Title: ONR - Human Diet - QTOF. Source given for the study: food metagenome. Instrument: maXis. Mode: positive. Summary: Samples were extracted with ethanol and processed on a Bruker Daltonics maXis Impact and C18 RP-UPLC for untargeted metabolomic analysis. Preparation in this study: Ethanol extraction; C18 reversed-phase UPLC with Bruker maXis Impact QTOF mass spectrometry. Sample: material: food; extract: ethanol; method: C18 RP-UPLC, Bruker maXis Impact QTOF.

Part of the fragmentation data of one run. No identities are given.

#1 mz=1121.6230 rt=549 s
{"moz": [163.062,335.259,614.477,760.483,761.488,762.501,767.473,843.402,844.403,845.408,1121.623],
 "RelativeIntensity": [1.0,1.8,0.8,6.6,2.7,1.3,1.0,3.1,1.9,1.0,100.0]}

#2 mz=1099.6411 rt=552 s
{"moz": [91.040,145.049,147.116,149.134,163.060,243.211,259.206,261.222,325.112,333.244,335.259,336.262,337.273,595.470,596.475,613.483,614.485,615.495],
 "RelativeIntensity": [6.0,9.5,5.1,4.7,49.9,5.7,11.8,21.8,7.3,7.7,100.0,20.4,16.2,16.2,9.2,45.2,22.1,5.2]}

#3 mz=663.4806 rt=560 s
{"moz": [311.294,312.289,351.215,661.460,663.480],
 "RelativeIntensity": [12.1,1.6,4.9,3.2,100.0]}

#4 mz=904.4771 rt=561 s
{"moz": [283.014,289.981,303.983,304.076,305.980,306.980,307.985,502.335,601.516,603.536,604.538,626.257,635.485,767.478,786.496,804.543,805.565,904.479],
 "RelativeIntensity": [3.9,3.9,6.7,4.0,100.0,28.0,4.5,4.2,4.2,12.8,5.9,4.0,4.5,3.4,4.4,3.9,4.3,52.9]}

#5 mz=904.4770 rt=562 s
{"moz": [184.075,303.982,305.981,306.984,307.977,465.238,597.470,599.503,600.505,603.535,604.533,745.480,759.457,760.495,767.481,804.553,805.564,904.473],
 "RelativeIntensity": [5.4,3.6,100.0,16.5,4.1,2.9,3.8,5.2,4.9,9.9,4.0,3.9,3.7,2.8,2.8,2.9,3.2,40.5]}

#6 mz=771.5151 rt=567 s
{"moz": [86.097,184.073,185.075,195.003,196.007,265.254,489.260,577.519,578.523,579.536,597.410,599.501,631.350,631.564,655.487,755.543,769.507,771.508],
 "RelativeIntensity": [1.9,100.0,6.4,77.2,3.0,1.6,2.3,13.2,4.2,1.7,1.6,5.3,1.9,1.6,1.6,1.6,2.2,12.2]}

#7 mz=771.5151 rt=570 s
{"moz": [109.102,125.001,184.073,185.076,195.003,196.009,489.264,577.519,578.520,599.504,600.504,601.507,617.513,627.537,631.565,768.484,769.488,771.513],
 "RelativeIntensity": [2.3,2.2,85.5,3.4,100.0,3.6,2.5,11.0,5.3,5.6,2.0,1.4,1.6,2.0,2.7,1.5,2.7,18.3]}

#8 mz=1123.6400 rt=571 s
{"moz": [163.067,184.074,338.275,804.551,805.582,806.570,843.395,844.388,845.410,846.416,1123.638],
 "RelativeIntensity": [0.6,1.8,0.8,1.8,0.7,0.9,2.5,0.7,1.4,1.2,100.0]}

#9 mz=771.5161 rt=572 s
{"moz": [95.085,125.000,176.991,184.073,185.076,195.003,196.005,198.976,335.260,575.496,577.520,578.525,599.501,627.545,631.566,756.556,768.483,771.517],
 "RelativeIntensity": [2.1,1.9,1.9,100.0,4.1,93.5,3.4,2.4,4.0,2.0,10.4,3.9,6.0,3.1,4.3,2.0,1.9,15.8]}

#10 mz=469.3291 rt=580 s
{"moz": [103.097,187.037,188.042,205.049,451.316,469.327],
 "RelativeIntensity": [3.1,100.0,12.0,4.9,3.8,27.6]}

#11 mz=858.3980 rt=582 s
{"moz": [263.236,283.019,488.122,573.492,574.495,577.512,595.471,596.476,599.504,600.506,601.515,621.484,715.655,804.547,822.371,823.374,855.499,856.504],
 "RelativeIntensity": [7.6,100.0,6.8,8.1,7.4,4.9,7.8,4.6,74.4,34.7,8.6,5.0,9.8,5.3,10.8,5.9,17.7,9.4]}

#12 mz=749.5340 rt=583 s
{"moz": [97.102,109.103,123.118,125.001,135.117,184.074,185.076,195.003,239.237,265.251,313.275,339.289,575.500,576.507,577.519,578.525,579.526,746.508],
 "RelativeIntensity": [3.8,5.3,3.7,3.4,3.1,100.0,7.2,20.1,7.4,6.8,7.4,3.6,8.7,4.1,89.2,42.1,6.7,4.2]}

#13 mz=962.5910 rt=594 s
{"moz": [617.447,681.350,682.341,683.367,684.364,736.543,741.462,799.526,800.521,962.591],
 "RelativeIntensity": [1.9,12.9,2.4,9.1,2.6,1.6,2.1,1.0,4.9,100.0]}

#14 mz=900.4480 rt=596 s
{"moz": [104.106,146.982,288.981,289.985,290.979,303.987,305.981,306.983,307.982,615.439,631.437,736.536,737.538,738.539,755.445,798.499,799.510,900.445],
 "RelativeIntensity": [5.3,5.5,2.7,4.4,2.5,6.6,100.0,16.5,3.3,3.1,3.2,19.1,6.3,2.7,2.7,2.4,2.8,40.7]}

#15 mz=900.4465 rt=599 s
{"moz": [86.098,104.107,257.959,289.984,303.986,305.981,306.982,307.984,595.464,596.473,736.543,737.551,739.432,798.514,799.518,800.518,898.447,900.445],
 "RelativeIntensity": [3.4,2.9,2.3,4.2,5.4,100.0,14.6,5.6,1.6,1.6,3.7,1.9,1.9,2.7,2.1,2.2,2.1,42.8]}

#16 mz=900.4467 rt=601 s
{"moz": [257.958,286.992,288.977,289.987,290.991,303.982,305.980,306.980,481.239,597.485,599.507,615.434,717.443,760.485,782.473,783.470,882.423,900.442],
 "RelativeIntensity": [2.7,3.3,3.0,5.4,2.7,6.0,100.0,9.0,3.4,7.3,3.8,2.8,3.3,3.3,7.6,5.3,2.8,42.1]}

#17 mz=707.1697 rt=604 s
{"moz": [223.063,224.064,225.060,282.050,283.048,341.017,342.016,343.022,355.070,356.070,357.064,359.028,371.099,373.095,431.085,571.471,705.528,707.168],
 "RelativeIntensity": [4.5,2.6,3.7,2.6,2.5,2.6,2.8,2.6,4.9,5.0,7.8,2.7,2.9,2.8,4.1,12.1,11.6,100.0]}

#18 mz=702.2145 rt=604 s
{"moz": [184.074,223.064,225.044,262.254,267.000,281.053,282.053,285.011,297.083,299.063,300.061,341.018,355.070,356.070,357.066,359.029,371.102,429.089],
 "RelativeIntensity": [18.9,42.7,9.0,13.2,17.9,35.0,9.3,25.8,10.9,33.5,9.8,27.1,100.0,34.8,14.0,29.5,22.7,18.7]}

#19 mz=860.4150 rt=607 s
{"moz": [227.914,283.019,472.127,474.148,488.130,490.144,505.137,506.137,597.486,599.507,600.515,603.534,720.544,797.518,798.522,824.398,825.390,842.405],
 "RelativeIntensity": [16.2,45.6,18.7,19.7,24.2,23.1,15.1,21.4,28.3,100.0,37.3,20.5,20.7,44.5,34.3,55.1,41.4,28.8]}

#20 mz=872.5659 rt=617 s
{"moz": [95.088,135.116,158.082,176.091,220.038,238.048,263.237,265.256,274.069,296.050,573.491,599.504,600.508,601.509,602.513,818.531,819.538,872.577],
 "RelativeIntensity": [2.0,2.1,4.8,3.7,6.7,2.1,3.1,1.5,4.6,2.5,3.1,100.0,41.5,12.7,1.5,5.5,2.2,3.5]}

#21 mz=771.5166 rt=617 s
{"moz": [176.991,184.074,185.077,195.003,196.008,197.008,239.239,265.252,489.257,577.522,578.523,579.528,597.487,599.504,600.504,631.571,769.491,771.515],
 "RelativeIntensity": [2.0,39.3,3.1,100.0,3.1,1.6,1.5,2.2,1.4,13.2,5.9,1.8,1.7,6.6,2.8,1.4,2.3,21.2]}

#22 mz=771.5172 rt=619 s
{"moz": [176.994,184.074,185.075,195.003,196.010,197.011,239.241,265.251,489.262,577.520,578.520,597.485,599.502,600.504,617.516,631.568,769.493,771.515],
 "RelativeIntensity": [2.2,46.7,4.7,100.0,3.4,1.9,2.0,1.8,2.1,12.3,6.0,2.0,5.1,2.7,1.7,1.8,1.7,21.2]}

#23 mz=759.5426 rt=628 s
{"moz": [86.096,124.999,164.008,184.074,185.078,186.079,263.235,457.239,575.505,576.503,577.514,597.487,598.496,617.519,619.464,717.453,756.557,757.558],
 "RelativeIntensity": [1.3,1.5,4.4,100.0,10.7,1.6,2.6,1.6,12.8,5.1,1.7,1.5,1.5,1.2,1.9,1.8,2.9,1.4]}

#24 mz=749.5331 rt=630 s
{"moz": [164.007,184.074,185.077,195.003,239.239,265.254,313.276,552.508,575.501,577.521,578.525,579.530,607.478,611.506,709.383,710.385,711.381,712.389],
 "RelativeIntensity": [3.2,100.0,3.3,13.2,5.0,3.5,3.9,3.1,2.9,46.0,22.0,5.0,3.5,3.9,32.4,16.2,16.1,3.6]}

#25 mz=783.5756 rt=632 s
{"moz": [125.001,184.074,185.077,186.078,207.997,597.487,598.490,599.505,781.190,783.578],
 "RelativeIntensity": [1.0,100.0,7.2,1.8,1.6,4.6,1.5,1.7,35.3,2.8]}

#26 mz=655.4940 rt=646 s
{"moz": [317.210,319.223,320.229,337.285,339.291,375.256,653.474,655.495],
 "RelativeIntensity": [4.3,3.6,2.7,3.4,3.4,2.3,3.5,100.0]}

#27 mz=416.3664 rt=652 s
{"moz": [107.049,122.073,123.080,135.081,137.060,138.067,150.068,151.076,152.081,153.084,163.076,164.084,165.091,177.091,191.107,192.111,205.123,416.366],
 "RelativeIntensity": [1.1,2.6,3.9,1.7,1.2,1.4,18.0,100.0,15.2,1.4,1.9,3.1,1.5,4.8,20.5,2.5,2.6,21.9]}

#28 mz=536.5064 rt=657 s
{"moz": [250.251,256.264,257.272,262.254,263.257,274.274,280.265,281.266,282.279,283.277,284.292,299.308,311.300,363.175,363.785,408.787,518.501,533.395],
 "RelativeIntensity": [5.0,13.4,3.8,100.0,22.2,3.7,12.4,5.6,29.8,6.3,5.9,8.3,14.6,4.2,4.1,3.3,5.2,4.4]}

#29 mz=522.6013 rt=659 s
{"moz": [223.097,237.109,259.129,263.261,339.143,522.599],
 "RelativeIntensity": [3.6,2.4,2.4,2.8,2.5,100.0]}

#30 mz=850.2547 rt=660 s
{"moz": [149.045,223.065,267.001,281.052,285.011,297.086,299.064,341.020,355.072,356.072,357.069,359.032,360.028,371.103,372.103,373.100,429.090,445.119],
 "RelativeIntensity": [7.8,26.4,8.5,23.5,12.2,7.5,21.0,15.6,100.0,30.8,18.6,20.4,10.8,33.6,14.3,8.3,17.4,8.1]}

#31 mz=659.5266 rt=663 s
{"moz": [184.077,217.106,319.224,321.238,322.248,373.239,375.254,377.266,439.213,463.346,495.273,551.328,656.496,657.302,657.511,659.523],
 "RelativeIntensity": [2.1,2.2,15.3,2.4,2.1,2.2,4.1,4.6,2.2,2.1,5.0,4.4,10.5,2.0,100.0,50.5]}

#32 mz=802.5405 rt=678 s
{"moz": [86.099,146.982,147.985,184.075,206.018,263.238,502.342,597.495,598.491,599.501,619.475,620.475,621.485,622.494,743.468,744.476,745.461,802.542],
 "RelativeIntensity": [4.3,100.0,5.1,8.0,4.3,4.0,4.5,18.3,9.8,6.0,94.1,42.2,9.2,4.8,64.9,28.4,8.3,86.1]}

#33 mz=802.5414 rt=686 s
{"moz": [86.097,95.084,146.982,184.077,261.221,465.242,502.336,597.490,598.495,599.492,619.472,620.474,621.485,623.491,743.465,744.470,745.479,802.541],
 "RelativeIntensity": [10.4,4.4,100.0,3.8,4.2,4.6,3.8,25.5,14.4,4.0,96.6,40.3,6.6,3.8,53.6,30.6,5.6,72.8]}

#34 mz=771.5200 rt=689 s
{"moz": [184.077,195.004,196.007,337.161,573.491,577.518,579.529,599.490,771.518],
 "RelativeIntensity": [11.1,100.0,6.9,3.7,4.1,9.6,5.0,5.7,16.7]}

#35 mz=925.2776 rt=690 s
{"moz": [184.073,223.067,267.000,281.053,297.083,299.063,341.022,355.073,356.073,357.071,359.037,360.032,361.023,371.102,372.101,429.097,430.089,445.117],
 "RelativeIntensity": [9.4,20.4,8.5,18.5,11.6,19.6,22.8,100.0,24.3,13.4,10.1,11.7,11.3,35.6,14.2,24.9,8.8,26.0]}

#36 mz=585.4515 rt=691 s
{"moz": [117.961,169.046,184.073,197.077,209.082,253.104,267.120,529.395,530.384,558.021,582.283,585.453],
 "RelativeIntensity": [3.8,1.8,1.6,3.3,1.7,2.4,1.8,6.4,2.2,3.9,1.7,100.0]}

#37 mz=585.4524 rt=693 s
{"moz": [181.086,295.148,529.381,558.019,585.453],
 "RelativeIntensity": [5.2,5.0,6.8,15.9,100.0]}

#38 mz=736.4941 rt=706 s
{"moz": [117.960,120.967,133.100,137.057,164.010,184.073,306.283,573.493,574.494,595.475,596.477,597.491,599.508,600.515,693.451,694.451,733.541,736.495],
 "RelativeIntensity": [10.7,30.5,6.1,5.5,86.1,9.1,8.0,28.4,10.9,44.7,20.7,6.0,100.0,22.7,16.8,16.5,5.6,38.4]}

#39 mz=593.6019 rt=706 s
{"moz": [195.098,217.108,219.099,225.043,237.107,282.279,297.126,309.330,310.313,311.316,312.317,327.341,328.342,591.397,593.610],
 "RelativeIntensity": [2.7,2.6,2.6,2.5,2.5,2.7,2.6,23.4,100.0,23.8,6.3,23.3,6.3,4.4,4.9]}

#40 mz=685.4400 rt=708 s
{"moz": [181.086,195.099,683.517,685.437],
 "RelativeIntensity": [4.3,3.7,3.3,100.0]}

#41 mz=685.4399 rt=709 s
{"moz": [117.960,193.086,295.159,683.361,683.410,683.523,685.440],
 "RelativeIntensity": [0.8,0.8,0.8,1.2,1.4,1.2,100.0]}

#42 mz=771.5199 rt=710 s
{"moz": [184.073,195.005,577.524,578.529,599.501,639.501,685.441,769.487,771.521],
 "RelativeIntensity": [8.1,100.0,23.3,7.4,6.5,4.8,4.3,4.5,18.1]}

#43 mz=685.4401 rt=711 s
{"moz": [685.440],
 "RelativeIntensity": [100.0]}

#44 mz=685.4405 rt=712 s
{"moz": [685.440],
 "RelativeIntensity": [100.0]}

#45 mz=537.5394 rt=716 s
{"moz": [281.297,282.281,283.284,284.290,299.308,300.311,537.538],
 "RelativeIntensity": [15.9,100.0,21.6,1.9,19.3,5.1,2.9]}

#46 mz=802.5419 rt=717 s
{"moz": [86.098,146.983,431.352,463.224,464.233,465.244,597.493,598.494,599.514,619.475,620.485,621.484,623.507,743.465,744.469,745.475,800.473,802.538],
 "RelativeIntensity": [11.6,89.9,3.1,4.9,4.4,3.1,29.4,15.8,3.9,100.0,39.2,5.7,8.7,71.3,37.8,6.7,3.6,93.2]}

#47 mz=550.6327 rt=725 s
{"moz": [117.960,221.115,223.101,296.332,298.348,299.351,547.321,548.617,550.631],
 "RelativeIntensity": [0.9,0.5,0.6,0.6,2.6,0.8,0.6,0.7,100.0]}

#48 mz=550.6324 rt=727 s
{"moz": [115.964,142.109,209.079,263.126,298.346,299.351,547.342,548.050,548.384,548.620,550.632],
 "RelativeIntensity": [1.1,0.5,0.6,0.5,3.6,0.6,0.9,0.5,0.6,0.6,100.0]}

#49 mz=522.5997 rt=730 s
{"moz": [117.959,235.131,295.155,461.323,519.395,522.600],
 "RelativeIntensity": [3.9,6.5,3.8,4.1,8.6,100.0]}

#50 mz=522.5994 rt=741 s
{"moz": [117.961,119.954,123.044,209.083,298.350,520.273,520.370,522.599],
 "RelativeIntensity": [4.9,4.5,3.8,3.8,4.5,4.9,4.2,100.0]}

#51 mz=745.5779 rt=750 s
{"moz": [164.012,184.074,195.004,299.128,351.216,352.218,461.201,577.525,603.539,709.383,742.436,743.464,743.597,745.575],
 "RelativeIntensity": [5.2,5.7,14.5,6.6,91.5,10.6,5.8,5.3,15.1,19.3,7.7,7.1,5.5,100.0]}

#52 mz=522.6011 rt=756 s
{"moz": [90.979,181.085,235.128,295.150,522.599],
 "RelativeIntensity": [3.1,3.3,3.5,3.3,100.0]}

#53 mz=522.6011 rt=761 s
{"moz": [181.082,235.130,522.600],
 "RelativeIntensity": [4.4,4.9,100.0]}

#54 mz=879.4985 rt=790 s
{"moz": [265.009,283.019,284.023,285.021,286.990,287.993,305.001,336.930,437.204,595.471,597.487,598.492,599.495,617.459,619.468,620.472,877.486,879.498],
 "RelativeIntensity": [1.7,100.0,6.1,1.6,42.2,2.6,3.3,1.4,2.6,2.4,9.7,5.2,1.8,1.8,5.1,2.0,5.1,56.4]}

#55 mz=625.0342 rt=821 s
{"moz": [331.954,393.971,413.977,415.973,455.989,475.994,477.989,540.006,541.008,558.017,622.029,623.032],
 "RelativeIntensity": [1.2,2.3,1.5,1.5,2.2,2.4,4.2,11.4,1.3,3.6,100.0,18.2]}

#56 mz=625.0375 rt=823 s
{"moz": [331.954,393.970,413.977,415.972,455.987,475.994,477.989,540.006,541.009,558.017,622.029,623.031],
 "RelativeIntensity": [1.6,2.8,1.8,1.5,2.1,2.8,4.3,11.6,1.4,3.4,100.0,18.4]}

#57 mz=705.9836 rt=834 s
{"moz": [602.037,622.029,644.010,645.010,685.978,705.981],
 "RelativeIntensity": [14.3,9.9,100.0,23.4,5.2,28.4]}
